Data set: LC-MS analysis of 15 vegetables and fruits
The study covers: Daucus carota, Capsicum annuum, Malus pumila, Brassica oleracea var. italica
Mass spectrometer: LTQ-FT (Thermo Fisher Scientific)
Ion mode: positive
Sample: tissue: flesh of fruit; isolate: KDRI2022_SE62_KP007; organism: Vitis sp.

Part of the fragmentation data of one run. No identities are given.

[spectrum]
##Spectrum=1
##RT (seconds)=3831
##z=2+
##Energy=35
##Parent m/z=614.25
ProductMz rel_int
311.25 476
316.37 274
329.95 212
339.26 667
343.02 309
349.62 239
352.95 461
373.05 567
384.45 281
407.20 218
413.51 221
425.76 239
445.61 344
451.66 264
456.36 330
460.76 411
473.17 806
480.01 235
516.19 279
524.27 232
525.19 503
526.42 421
550.44 232
554.78 595
556.59 799
566.18 496
567.83 517
573.33 298
578.24 281
594.79 999
596.04 915
597.08 967
636.50 233
654.77 389
850.68 232
971.81 221

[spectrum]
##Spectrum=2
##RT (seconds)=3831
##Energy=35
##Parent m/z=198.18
ProductMz rel_int
66.89 204
68.86 657
70.86 119
71.95 135
78.91 260
80.89 516
82.83 972
85.12 119
86.01 170
92.92 435
94.98 537
96.27 90
96.99 999
99.97 368
107.01 587
109.02 132
110.10 78
110.99 314
113.98 320
121.01 586
122.98 67
124.14 72
124.96 128
128.11 305
135.05 165
138.05 75
139.02 97
142.02 103
151.98 82
154.13 53
156.12 173
163.04 83
167.96 54
169.92 65
180.14 225
181.06 90

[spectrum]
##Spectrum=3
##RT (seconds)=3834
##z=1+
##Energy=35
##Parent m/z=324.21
ProductMz rel_int
268.13 999

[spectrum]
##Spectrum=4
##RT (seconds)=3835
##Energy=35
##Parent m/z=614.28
ProductMz rel_int
237.08 107
238.22 81
253.18 65
307.68 69
311.01 96
313.39 87
321.31 149
325.27 172
339.99 174
367.00 66
371.23 364
381.51 138
397.51 163
398.92 60
439.93 94
442.62 84
448.57 100
473.29 277
482.20 125
498.46 72
511.24 108
521.48 181
522.31 76
524.21 195
539.79 97
550.00 268
554.98 304
555.94 78
557.69 78
575.74 101
578.71 102
582.16 411
593.04 131
595.97 999
597.35 367
612.35 69

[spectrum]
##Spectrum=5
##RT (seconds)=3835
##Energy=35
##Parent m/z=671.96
ProductMz rel_int
216.05 143
265.28 202
367.41 238
383.64 182
397.05 231
399.98 246
409.26 225
415.20 214
432.76 156
435.31 234
437.27 398
449.14 227
453.50 315
456.45 137
457.86 190
459.18 480
490.81 122
493.15 154
497.59 321
503.35 211
509.19 357
516.12 120
540.32 114
553.28 167
555.09 339
558.20 161
581.97 321
583.47 403
609.35 486
612.23 469
613.77 197
626.34 213
641.16 117
644.13 145
653.17 114
654.06 999

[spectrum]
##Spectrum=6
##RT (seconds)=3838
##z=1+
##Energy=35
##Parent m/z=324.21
ProductMz rel_int
268.12 999

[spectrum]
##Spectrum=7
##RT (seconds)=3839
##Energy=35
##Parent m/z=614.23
ProductMz rel_int
216.14 293
267.09 306
283.18 394
338.23 202
341.52 321
350.44 212
353.39 386
354.26 398
356.15 569
381.20 401
387.79 197
396.23 291
398.04 350
405.22 567
439.35 465
441.58 245
443.23 328
451.37 393
457.34 604
525.03 728
527.53 291
540.38 883
551.47 465
556.50 520
559.70 270
565.40 582
567.25 364
568.58 685
569.43 544
577.71 999
578.52 338
590.13 292
594.06 922
595.37 363
596.32 582
598.30 277

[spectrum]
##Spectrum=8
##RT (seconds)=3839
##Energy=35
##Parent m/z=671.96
ProductMz rel_int
215.18 368
249.13 210
294.96 535
351.40 337
352.87 458
383.51 199
385.43 639
411.11 426
457.38 319
464.88 216
470.98 384
474.37 633
499.30 209
501.31 244
532.78 235
555.24 216
556.66 595
557.67 389
564.63 810
573.53 191
581.55 999
583.02 372
590.91 415
597.39 425
600.47 347
611.95 596
612.56 664
613.32 677
625.42 281
626.11 242
628.43 251
635.37 458
653.20 260
654.08 555
663.81 964
671.76 402

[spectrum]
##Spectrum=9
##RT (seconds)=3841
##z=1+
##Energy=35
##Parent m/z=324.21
ProductMz rel_int
212.06 41
268.15 999

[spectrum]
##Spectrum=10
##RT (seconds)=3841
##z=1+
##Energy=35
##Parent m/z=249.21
ProductMz rel_int
100.86 81
114.86 358
116.85 131
172.98 999
174.94 74
189.09 53
193.15 59
231.08 156

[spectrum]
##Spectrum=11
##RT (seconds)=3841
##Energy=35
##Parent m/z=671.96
ProductMz rel_int
219.22 148
237.00 295
277.27 113
311.25 172
319.36 57
365.11 62
371.39 190
398.43 204
400.86 143
411.23 204
425.24 126
444.99 176
481.23 52
483.55 281
487.31 240
525.26 120
527.32 219
538.00 291
567.32 149
573.22 230
575.31 102
576.83 97
585.35 57
600.06 117
607.45 87
611.93 206
623.35 374
626.56 119
627.37 270
637.36 72
643.86 178
653.23 412
654.27 771
655.21 88
656.28 164
662.26 999

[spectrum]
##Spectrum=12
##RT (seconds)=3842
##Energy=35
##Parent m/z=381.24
ProductMz rel_int
293.25 77
321.16 106
323.15 55
362.64 96
363.28 999
